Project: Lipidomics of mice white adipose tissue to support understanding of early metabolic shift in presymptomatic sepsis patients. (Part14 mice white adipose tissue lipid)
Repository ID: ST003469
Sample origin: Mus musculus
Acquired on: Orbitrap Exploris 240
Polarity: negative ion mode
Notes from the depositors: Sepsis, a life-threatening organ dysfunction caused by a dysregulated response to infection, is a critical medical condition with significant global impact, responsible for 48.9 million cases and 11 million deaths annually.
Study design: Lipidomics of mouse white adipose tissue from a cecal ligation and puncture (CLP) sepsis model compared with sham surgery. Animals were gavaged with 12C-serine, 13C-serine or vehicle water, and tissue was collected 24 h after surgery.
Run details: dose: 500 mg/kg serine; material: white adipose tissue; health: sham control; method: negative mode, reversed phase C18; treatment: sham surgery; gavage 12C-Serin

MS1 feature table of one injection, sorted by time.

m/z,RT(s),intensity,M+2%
320.886,461,3.0e5,-
919.103,461,2.6e5,-
205.988,461,2.2e5,-
231.932,461,1.7e5,-
522.195,461,1.6e5,-
810.528,461,1.6e5,-
232.764,461,9.8e4,-
359.973,461,9.0e4,-
944.067,462,2.0e5,-
911.072,462,1.2e5,-
909.070,462,1.1e5,-
805.569,463,2.1e5,-
759.190,463,1.3e5,-
870.547,463,8.1e5,18
871.184,463,7.8e5,-
713.146,463,4.2e5,-
890.090,463,3.6e5,-
593.122,463,2.5e5,-
830.194,463,2.3e5,-
715.145,463,2.1e5,-
757.190,463,1.4e5,-
819.550,463,1.3e5,-
880.060,463,1.3e5,-
505.051,463,1.2e5,-
1007.536,463,1.2e5,-
849.083,463,1.2e5,53
939.538,463,1.1e5,-
905.063,463,1.1e5,-
993.487,463,9.1e4,-
607.328,463,8.7e4,-
872.185,464,7.8e5,-
952.098,464,2.5e5,50
829.194,464,2.5e5,-
915.090,464,1.8e5,61
942.067,464,1.5e5,-
854.522,464,1.4e5,-
1062.477,464,1.4e5,-
848.086,464,1.3e5,-
847.086,464,1.2e5,-
886.521,464,9.1e4,-
506.052,464,9.0e4,-
820.187,465,5.9e5,52
932.517,465,4.2e5,19
860.519,465,1.5e5,33
1130.464,465,1.2e5,-
922.492,465,9.3e4,-
714.147,465,2.4e5,-
1000.505,465,2.3e5,-
938.533,465,2.2e5,-
1061.475,465,9.0e4,-
445.084,465,8.8e4,-
210.950,466,4.7e5,-
792.531,466,2.9e5,-
204.974,466,1.2e5,-
1068.492,467,1.3e5,-
231.871,467,9.6e4,-
256.955,467,4.1e5,-
346.018,467,1.1e5,-
252.997,469,1.0e5,-
932.104,469,7.6e5,67
225.897,469,7.5e5,-
215.868,469,7.1e5,-
221.025,469,6.8e5,-
339.200,469,6.8e5,-
421.226,469,6.6e5,-
297.153,469,5.0e5,-
231.932,469,4.5e5,-
217.866,469,4.4e5,-
229.920,469,4.4e5,-
454.134,469,4.2e5,-
818.066,469,3.7e5,-
241.947,469,3.5e5,-
512.166,469,3.5e5,35
493.242,469,3.3e5,-
502.137,469,3.2e5,-
261.892,469,3.2e5,-
958.071,469,3.1e5,71
265.148,469,3.1e5,-
229.874,469,2.9e5,-
299.002,469,2.9e5,-
313.968,469,2.9e5,-
341.049,469,2.9e5,-
456.131,469,2.9e5,-
231.918,469,2.8e5,-
271.921,469,2.5e5,-
227.894,469,2.5e5,-
263.889,469,2.3e5,-
957.075,469,2.3e5,-
877.215,469,2.2e5,-
956.073,469,2.1e5,-
492.109,469,1.9e5,80
293.179,469,1.9e5,-
522.195,469,1.8e5,-
626.253,469,1.8e5,-
309.174,469,1.8e5,-
504.135,469,1.7e5,32
1038.077,469,1.6e5,-
307.936,469,1.5e5,-
342.825,469,1.4e5,-
277.184,469,1.4e5,-
323.997,469,1.2e5,-
466.161,469,1.1e5,-
322.887,469,1.1e5,-
315.965,469,1.1e5,-
273.918,469,1.0e5,-
291.200,469,1.0e5,-
343.994,469,9.9e4,-
410.812,469,9.7e4,-
283.856,469,9.3e4,-
446.102,469,9.1e4,-
636.281,469,8.8e4,-
319.889,469,8.7e4,-
221.842,470,5.0e5,-
297.869,470,1.0e5,-
416.074,470,9.3e4,-
299.866,471,1.1e5,-
220.814,471,9.5e4,-
257.819,472,1.9e5,-
844.032,473,5.9e5,60
842.034,473,3.6e5,-
872.119,473,2.4e5,53
273.827,473,1.1e5,-
225.798,473,1.0e5,-
850.069,473,1.0e5,-
212.911,473,9.5e4,-
201.802,474,1.1e5,-
893.155,474,2.1e5,81
223.839,474,1.2e5,-
521.083,474,9.5e4,-
815.173,474,9.4e4,-
743.139,475,6.5e5,56
947.181,475,4.6e5,-
871.163,475,3.7e5,-
922.077,475,2.7e5,98
896.563,475,2.3e5,20
833.188,475,2.0e5,56
1007.147,475,1.7e5,100
960.052,475,1.4e5,52
958.533,475,1.4e5,-
896.191,475,1.2e5,-
897.190,475,1.1e5,50
803.105,475,9.2e4,64
949.181,476,3.4e5,30
869.165,476,3.4e5,-
903.156,476,9.8e4,70
600.244,476,6.7e5,63
610.273,476,2.1e5,33
594.209,476,1.6e5,-
567.088,476,1.2e5,37
1039.077,476,1.1e5,50
590.215,477,5.7e5,95
932.105,477,2.2e5,70
1028.048,477,2.0e5,83
221.889,477,1.7e5,-
879.193,477,1.7e5,61
738.507,478,7.2e5,13
616.224,478,1.1e5,-
786.529,480,9.9e4,-
352.853,482,3.1e5,-
628.994,482,1.1e5,-
956.073,482,1.5e5,-
959.063,482,1.1e5,-
1067.135,482,1.1e5,-
1066.067,483,4.9e5,-
1056.095,483,3.4e5,-
1087.129,483,8.9e4,-
1068.067,484,7.1e5,77
1112.102,484,1.2e5,-
1046.117,484,7.3e5,-
1037.087,484,6.7e5,-
714.507,484,2.7e5,-
1038.077,484,2.4e5,-
1072.179,484,1.3e5,-
1077.106,484,1.2e5,-
1028.195,484,1.1e5,-
1029.099,485,4.1e5,-
1110.108,485,2.0e5,-
1084.130,485,1.4e5,-
988.211,485,1.4e5,-
1068.206,485,1.2e5,-
1068.131,485,9.9e4,-
296.882,485,9.2e4,-
1091.106,486,4.5e5,-
976.232,486,2.3e5,-
995.124,486,2.3e5,-
1048.161,486,2.0e5,-
1034.157,486,1.5e5,-
576.863,486,1.4e5,-
1041.050,486,1.2e5,-
1057.100,486,3.1e5,-
954.130,486,1.7e5,-
1012.232,486,1.6e5,-
996.196,486,1.3e5,-
1033.163,486,1.1e5,-
241.056,487,8.0e5,-
224.027,487,6.6e5,-
1092.103,487,5.5e5,56
1100.132,487,2.6e5,96
1118.137,487,2.2e5,-
1006.154,487,2.1e5,-
